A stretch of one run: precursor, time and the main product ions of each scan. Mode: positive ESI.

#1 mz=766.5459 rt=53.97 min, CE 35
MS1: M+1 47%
>50%	587.4011
<15%	309.3737 / 335.3441 / 569.4710 / 731.2056

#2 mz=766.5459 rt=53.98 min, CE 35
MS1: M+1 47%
>50%	588.5724
15-50%	587.6024
<15%	283.1361 / 309.0162 / 335.3517 / 373.4303 / 376.3657 / 441.4064 / 487.2855 / 500.3724 / 507.4251 / 509.3849 / 510.2240 / 569.9171 / 570.6121 / 653.5164 / 655.4587 / 707.4456 / 717.3789 / 732.3919 / 748.4742 / 750.3613

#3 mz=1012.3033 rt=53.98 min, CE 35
>50%	341.1268 / 355.0526 / 429.0205 / 445.0015 / 707.3650 / 962.2245
15-50%	281.1516 / 325.1071 / 371.1187 / 502.9102 / 690.7626 / 995.9924
<15%	326.9824 / 518.4937 / 553.3597 / 682.7437 / 806.6892 / 877.5901 / 910.4481 / 911.9990 / 924.1785 / 927.5132

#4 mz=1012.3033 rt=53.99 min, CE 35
>50%	341.1430 / 355.0686 / 429.0139 / 444.9153 / 502.9142
15-50%	281.2086 / 324.9751 / 356.0904 / 370.9988 / 429.9985 / 503.9745 / 963.4014
<15%	282.1582 / 326.2296 / 342.0358 / 358.7747 / 372.0881 / 415.1103 / 519.0231 / 887.4208 / 961.3431 / 962.5209

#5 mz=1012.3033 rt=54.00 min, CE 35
>50%	325.2498 / 356.0351 / 428.9527 / 430.1477 / 503.9158 / 964.5067
15-50%	326.2559 / 327.0561 / 341.1203 / 342.0184 / 343.1375 / 355.1068 / 357.0451 / 370.9273 / 371.9588 / 415.1082 / 445.0238 / 445.9376 / 502.9429 / 504.9026 / 963.4659
<15%	995.6389

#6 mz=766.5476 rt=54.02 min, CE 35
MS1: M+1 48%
>50%	587.3780
<15%	309.3049 / 335.2139 / 569.4070 / 731.2958

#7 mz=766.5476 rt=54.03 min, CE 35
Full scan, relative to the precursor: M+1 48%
>50%	588.4676
15-50%	336.0275 / 570.5180 / 587.4306 / 749.4406
<15%	309.1664 / 363.9571 / 397.3689 / 411.2210 / 468.6582 / 478.8475 / 490.2673 / 495.4221 / 518.3819 / 552.6110 / 630.4115 / 654.9578 / 655.7886 / 682.2188 / 707.3516 / 721.5257 / 748.2947

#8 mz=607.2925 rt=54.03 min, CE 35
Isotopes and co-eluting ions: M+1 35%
>50%	547.3472
<15%	548.3808 / 575.2460 / 579.3354

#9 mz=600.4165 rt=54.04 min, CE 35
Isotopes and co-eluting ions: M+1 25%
>50%	507.3791 / 508.3201 / 520.3021 / 581.2459 / 582.3941
15-50%	221.0873 / 251.1601 / 299.2595 / 352.2855 / 391.2746 / 502.2178 / 564.2392
<15%	203.2388 / 222.1731 / 237.2656 / 359.3665 / 364.4245 / 378.2879 / 392.3036 / 415.1815 / 453.7540 / 494.2550

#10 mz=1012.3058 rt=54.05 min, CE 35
>50%	341.1586 / 355.1526 / 429.0243 / 962.5551
15-50%	281.1702 / 325.0065 / 370.9124 / 502.8126
<15%	327.0863 / 358.3968 / 414.9793 / 445.0397 / 519.2354 / 670.4973 / 699.6305 / 708.4866 / 717.2065 / 797.3265 / 850.5935 / 887.6237 / 948.2671 / 958.9662

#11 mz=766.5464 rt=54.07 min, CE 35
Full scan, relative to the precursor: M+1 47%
>50%	587.3863
<15%	309.3001 / 335.3051 / 569.4302 / 731.4251

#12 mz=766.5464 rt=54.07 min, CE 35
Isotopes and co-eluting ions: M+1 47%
>50%	588.4844
15-50%	570.4012
<15%	311.3567 / 335.1211 / 370.7478 / 400.9822 / 455.1545 / 463.1317 / 489.1221 / 495.3886 / 537.5361 / 555.5906 / 560.6525 / 586.8720 / 591.2558 / 675.3147 / 685.6599 / 721.3709 / 723.8113 / 731.5715 / 748.5369 / 750.3245

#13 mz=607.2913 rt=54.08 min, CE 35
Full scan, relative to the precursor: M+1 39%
>50%	547.2889
<15%	548.3132 / 575.3043 / 579.3488

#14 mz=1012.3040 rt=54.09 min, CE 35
>50%	327.0672 / 341.0658 / 355.0436 / 370.8947 / 429.1057 / 444.9825 / 962.1890
15-50%	325.0161 / 502.6008 / 849.5292 / 962.8398 / 993.4617
<15%	280.9715 / 358.8961 / 367.9953 / 414.9767 / 552.5123 / 576.5609 / 627.8495 / 906.5988 / 927.8337 / 995.3333

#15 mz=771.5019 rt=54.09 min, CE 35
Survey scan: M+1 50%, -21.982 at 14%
>50%	493.3139
15-50%	491.2872 / 519.3832 / 521.3511
<15%	494.3937

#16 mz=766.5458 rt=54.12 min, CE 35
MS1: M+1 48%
>50%	587.4194
15-50%	569.3931
<15%	335.2496 / 337.2806 / 731.1993

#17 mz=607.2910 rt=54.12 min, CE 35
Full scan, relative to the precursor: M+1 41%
>50%	547.3104
<15%	548.3186 / 575.3320 / 579.3782

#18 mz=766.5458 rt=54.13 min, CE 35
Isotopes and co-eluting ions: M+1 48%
>50%	588.4665
15-50%	570.4795 / 587.5963 / 749.7747
<15%	243.2322 / 267.3266 / 338.4113 / 364.4014 / 437.8620 / 489.6874 / 493.0613 / 495.3607 / 496.6078 / 504.4993 / 535.3016 / 543.4947 / 569.4384 / 639.5590 / 655.6508 / 735.1763 / 748.2843 / 750.6823

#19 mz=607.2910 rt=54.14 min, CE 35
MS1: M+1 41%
>50%	547.3160
15-50%	548.3474
<15%	575.3188

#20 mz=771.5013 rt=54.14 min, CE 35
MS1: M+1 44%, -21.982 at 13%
>50%	491.3750 / 493.2787
15-50%	519.3395 / 521.4396
<15%	494.2014

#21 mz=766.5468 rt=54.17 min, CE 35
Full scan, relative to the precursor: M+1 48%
>50%	587.4109
<15%	335.2635 / 337.2444 / 569.4781 / 731.4131

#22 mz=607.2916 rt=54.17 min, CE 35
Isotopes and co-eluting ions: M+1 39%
>50%	547.3248
<15%	548.3059 / 575.2566 / 579.3253

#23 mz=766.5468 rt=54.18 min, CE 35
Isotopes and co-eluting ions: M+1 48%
>50%	588.5729
15-50%	655.7056 / 732.2899
<15%	262.7547 / 335.1786 / 478.7775 / 480.3006 / 483.4648 / 490.4995 / 518.7258 / 532.3307 / 551.5803 / 570.4758 / 587.6387 / 605.2491 / 678.5972 / 685.7661 / 693.4449 / 704.3642 / 717.9454 / 723.7459 / 749.1744

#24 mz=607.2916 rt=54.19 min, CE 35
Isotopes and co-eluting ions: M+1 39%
>50%	547.3596
15-50%	548.3245
<15%	575.3083 / 579.2345

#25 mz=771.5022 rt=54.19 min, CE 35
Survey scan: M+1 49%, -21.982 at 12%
>50%	491.2711
15-50%	493.2379 / 519.4829 / 521.5068
<15%	520.8765

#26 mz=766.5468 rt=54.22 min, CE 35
>50%	587.4101
<15%	335.2526 / 337.2769 / 569.4409 / 731.2709

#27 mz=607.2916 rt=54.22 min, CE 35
>50%	547.3374
<15%	548.3052 / 575.2646 / 579.2681

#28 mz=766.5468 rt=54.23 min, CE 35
>50%	588.4888
15-50%	587.3163
<15%	317.2599 / 383.2963 / 446.8348 / 462.5287 / 490.2913 / 496.3461 / 498.4756 / 524.5198 / 556.5117 / 570.5623 / 672.5214 / 696.4426 / 708.5167 / 718.3766 / 723.5009 / 732.3504 / 735.3116 / 739.5877 / 748.9203 / 753.4694

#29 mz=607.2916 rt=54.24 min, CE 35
>50%	547.2910
15-50%	548.3281
<15%	575.3033 / 579.3373

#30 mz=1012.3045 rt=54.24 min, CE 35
>50%	341.0111 / 354.9634 / 371.0286 / 428.9430
15-50%	325.1011 / 444.7813 / 502.6967 / 961.9880 / 962.6494
<15%	326.9445 / 414.2156 / 414.9583 / 518.8376 / 592.2268 / 685.4587 / 724.4556 / 820.3612 / 897.6904 / 946.4445 / 951.4030 / 980.3591 / 993.8468

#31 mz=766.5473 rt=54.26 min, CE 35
>50%	587.4470
<15%	337.3168 / 569.5651 / 731.4070

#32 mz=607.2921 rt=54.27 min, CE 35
>50%	547.2643
<15%	548.3099 / 575.2740 / 579.3500

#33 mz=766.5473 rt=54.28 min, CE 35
>50%	588.3931
<15%	336.2337 / 394.2623 / 411.9529 / 501.5438 / 504.0796 / 506.6664 / 522.5933 / 556.4498 / 569.3403 / 570.2422 / 587.5591 / 589.0214 / 655.6641 / 689.5165 / 707.5878 / 717.1596 / 732.4035 / 745.0826 / 749.3407 / 750.0421 / 766.5446

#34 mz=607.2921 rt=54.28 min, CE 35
>50%	547.2943
15-50%	548.3253
<15%	575.3610

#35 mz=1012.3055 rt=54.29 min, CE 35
>50%	355.0575 / 371.0115 / 428.9627 / 444.9649
15-50%	324.9127 / 341.0508 / 342.1564 / 414.9777 / 430.0788 / 502.8908 / 503.8256 / 962.5629 / 963.5044
<15%	326.1707 / 327.0614 / 371.9409 / 415.8576 / 446.1948 / 638.7559 / 707.5444 / 831.4536 / 961.0654

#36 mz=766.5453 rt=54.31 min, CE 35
>50%	587.4204
<15%	307.2920 / 337.2888 / 569.4385 / 731.2817

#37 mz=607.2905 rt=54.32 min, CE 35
>50%	547.3245
<15%	548.3210 / 575.2635 / 579.4127

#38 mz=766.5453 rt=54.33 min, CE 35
>50%	588.5483
15-50%	587.7550
<15%	389.4288 / 478.0519 / 496.5522 / 498.9609 / 505.3475 / 545.3487 / 556.5887 / 569.7496 / 570.4732 / 574.2042 / 577.4180 / 586.9825 / 623.1843 / 695.2816 / 699.5291 / 709.3976 / 717.6279 / 731.8032 / 748.4608 / 749.1935

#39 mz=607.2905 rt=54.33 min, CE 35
>50%	547.3627
15-50%	548.3334
<15%	549.3291 / 575.3185 / 579.3820

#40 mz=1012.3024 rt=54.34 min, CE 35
>50%	341.0528 / 355.0203 / 370.9833 / 429.0079 / 502.8719 / 962.2510
15-50%	325.0852 / 327.1588 / 358.6671 / 444.8945
<15%	294.8818 / 415.1081 / 563.6169 / 605.6623 / 703.2106 / 715.5829 / 716.7975 / 856.3156 / 884.3591 / 937.8713 / 946.5748 / 948.8768

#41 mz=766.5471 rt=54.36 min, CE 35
>50%	587.4075
15-50%	569.4617
<15%	307.2359 / 337.3823 / 731.3377

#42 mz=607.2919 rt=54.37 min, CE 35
>50%	547.2863
<15%	548.3875 / 575.2974 / 579.3132

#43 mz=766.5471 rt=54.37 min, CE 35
>50%	587.7170 / 588.3279
15-50%	337.3094 / 570.5159 / 714.3300 / 749.6240
<15%	231.1846 / 253.2958 / 267.2038 / 327.3386 / 338.3159 / 504.8471 / 535.4636 / 549.5270 / 555.9402 / 574.1014 / 579.6209 / 638.7988 / 699.7047 / 707.6174 / 721.3961 / 736.3080

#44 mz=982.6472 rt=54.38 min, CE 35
>50%	624.4399 / 712.8008 / 717.7781
15-50%	475.3190 / 510.3741 / 637.1830 / 641.9482 / 657.5837 / 686.1423 / 694.9490 / 713.4379 / 777.3289 / 813.6180 / 883.6177 / 897.8578 / 922.8900 / 964.0049
<15%	337.3610 / 490.0829 / 537.2168 / 689.1598 / 911.7484

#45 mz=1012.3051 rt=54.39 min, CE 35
>50%	341.0961 / 428.9161 / 502.8290 / 962.4062
15-50%	324.8712 / 355.0655 / 370.7015 / 444.8385 / 642.5993
<15%	281.0033 / 344.8589 / 389.0378 / 400.9058 / 461.0417 / 531.5062 / 674.5859 / 708.3746 / 912.7311 / 928.8252 / 951.8910 / 976.2522 / 994.0940

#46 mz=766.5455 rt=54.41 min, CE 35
>50%	587.3926
<15%	337.3914 / 569.5632 / 731.2559

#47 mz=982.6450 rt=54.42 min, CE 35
>50%	641.5399 / 669.8193 / 782.7793 / 915.4083
15-50%	361.3065 / 439.3217 / 560.5542 / 623.4763 / 637.8820 / 660.1942 / 671.5908 / 685.8300 / 753.8491 / 795.2520 / 879.5637 / 893.7902 / 921.9739 / 933.4875 / 946.5176 / 963.4900
<15%	631.6804 / 691.4980

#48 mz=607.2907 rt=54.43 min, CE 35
>50%	547.3130
<15%	548.2932 / 575.3089 / 579.3950

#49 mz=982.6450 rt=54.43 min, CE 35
>50%	671.3863
15-50%	337.0533 / 445.2254 / 467.5714 / 643.6594 / 689.4799 / 738.5551 / 827.6205 / 916.0642 / 953.7825 / 965.8365
<15%	320.1111 / 573.6754 / 581.4434 / 611.6345 / 676.3567 / 731.4604 / 811.3682 / 869.6923 / 881.5887 / 891.8126 / 905.5996

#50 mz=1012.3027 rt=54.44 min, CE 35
>50%	341.0984 / 428.9624
15-50%	281.2084 / 325.1387 / 355.0492 / 370.8559 / 444.9195 / 502.9707 / 962.4563
<15%	322.8951 / 326.9719 / 337.4157 / 414.9359 / 453.3614 / 518.9886 / 525.5233 / 569.9894 / 593.6168 / 707.4462 / 863.8905 / 961.4656 / 993.8955

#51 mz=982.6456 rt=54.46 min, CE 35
>50%	641.3909
15-50%	337.2520 / 623.4169
<15%	361.3545 / 499.1599 / 549.4788 / 767.3914 / 784.7152 / 785.4215 / 802.9449

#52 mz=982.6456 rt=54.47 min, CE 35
>50%	671.6561
15-50%	632.5163 / 641.8540 / 681.3143 / 685.1476 / 749.8630 / 815.4196 / 823.6528 / 827.4313 / 883.8389 / 905.7596 / 924.0913 / 945.5332 / 966.0372
<15%	499.3111 / 513.6870 / 651.6792 / 670.9902 / 672.6908 / 758.7233 / 819.8374 / 885.9314

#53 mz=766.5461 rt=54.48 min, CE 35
>50%	587.3851
15-50%	569.3581
<15%	259.1929 / 309.1796 / 449.5472 / 459.3024 / 463.1257 / 467.3268 / 475.4778 / 477.3535 / 503.4000 / 513.4628 / 537.2393 / 572.6951 / 573.3417 / 621.8483 / 629.2972 / 716.5579 / 721.6606 / 731.2901 / 747.9019 / 766.5502

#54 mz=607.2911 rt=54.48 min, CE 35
>50%	547.2686
<15%	548.4020 / 575.3206 / 579.3196

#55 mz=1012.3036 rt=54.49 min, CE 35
>50%	325.1677 / 355.1335 / 370.8793 / 428.9996 / 444.9292 / 962.5581
15-50%	341.1166 / 414.8882 / 502.3263 / 503.0546 / 642.5619 / 961.5769
<15%	338.2053 / 340.4154 / 354.4178 / 536.0314 / 591.4772 / 618.2065 / 706.5732 / 721.3820 / 755.2563 / 897.7010

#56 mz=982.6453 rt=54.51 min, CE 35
>50%	641.3800
15-50%	337.2303 / 623.4354
<15%	361.3057 / 499.4386 / 549.5932 / 767.4479 / 785.2594 / 803.2499

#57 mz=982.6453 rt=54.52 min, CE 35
>50%	559.2197 / 641.3496 / 642.4875 / 689.5724 / 690.4590 / 827.4202 / 847.2303
15-50%	531.5996 / 573.5511 / 599.5836 / 659.4657 / 685.7955 / 691.7380 / 730.5564 / 808.7820 / 837.6572 / 839.2838 / 913.5807 / 938.4424 / 947.1232 / 965.6324
<15%	727.5818

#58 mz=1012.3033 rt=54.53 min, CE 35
>50%	325.0194 / 341.0798 / 354.9454 / 429.0889
15-50%	371.1503 / 444.8540 / 502.8224 / 962.3669 / 993.6497
<15%	281.1246 / 326.9942 / 410.3483 / 502.1547 / 518.4674 / 623.6799 / 624.7062 / 639.4105 / 642.6882 / 669.6774 / 707.5541 / 726.6929 / 835.7484

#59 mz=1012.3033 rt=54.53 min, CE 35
>50%	355.2114 / 371.0958 / 428.9897
15-50%	325.1094 / 341.1284 / 430.1055 / 445.4713 / 502.8406 / 962.5421 / 977.8162
<15%	282.2937 / 327.1273 / 342.2269 / 356.1613 / 358.9024 / 370.2035 / 401.3757 / 415.1537 / 443.9937 / 592.5698 / 961.8807 / 963.4503

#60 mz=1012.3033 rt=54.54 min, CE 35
>50%	325.1308 / 341.1074 / 355.0786 / 370.9891 / 429.0417 / 429.9012 / 445.0419 / 963.3173
15-50%	327.0626 / 343.2184 / 356.1832 / 357.1187 / 430.9589 / 446.1351 / 447.0710 / 502.9763 / 504.0576 / 504.9022 / 964.2428 / 964.9858 / 968.6946 / 969.7393

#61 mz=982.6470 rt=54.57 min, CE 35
>50%	641.3679
15-50%	337.3107 / 623.5406
<15%	361.2716 / 499.2400 / 549.6017 / 767.5058 / 785.2598 / 803.1561

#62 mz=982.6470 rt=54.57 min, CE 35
>50%	642.6693 / 671.5250
15-50%	519.4359 / 640.0527 / 641.5748 / 672.6751 / 685.4409 / 757.3509 / 824.4467 / 847.9825 / 855.8925 / 900.7686 / 902.0073 / 915.3876 / 923.5626
<15%	347.3523 / 417.2155 / 673.3185

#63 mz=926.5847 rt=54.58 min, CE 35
>50%	585.3844
15-50%	355.2366 / 356.2357 / 429.0526 / 652.8934 / 908.7970
<15%	329.2955 / 342.1245 / 361.0439 / 403.4469 / 430.0291 / 431.1277 / 441.0473 / 445.2915 / 567.2497 / 712.0630 / 727.6484 / 761.3853 / 877.4587 / 890.6934 / 907.2703 / 908.0613

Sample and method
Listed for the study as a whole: Physcomitrium patens, blank sample
Mass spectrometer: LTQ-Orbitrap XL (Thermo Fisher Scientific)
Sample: organism: Physcomitrium patens; treatment: control; strain: Gransden; tissue: gametophore
Study: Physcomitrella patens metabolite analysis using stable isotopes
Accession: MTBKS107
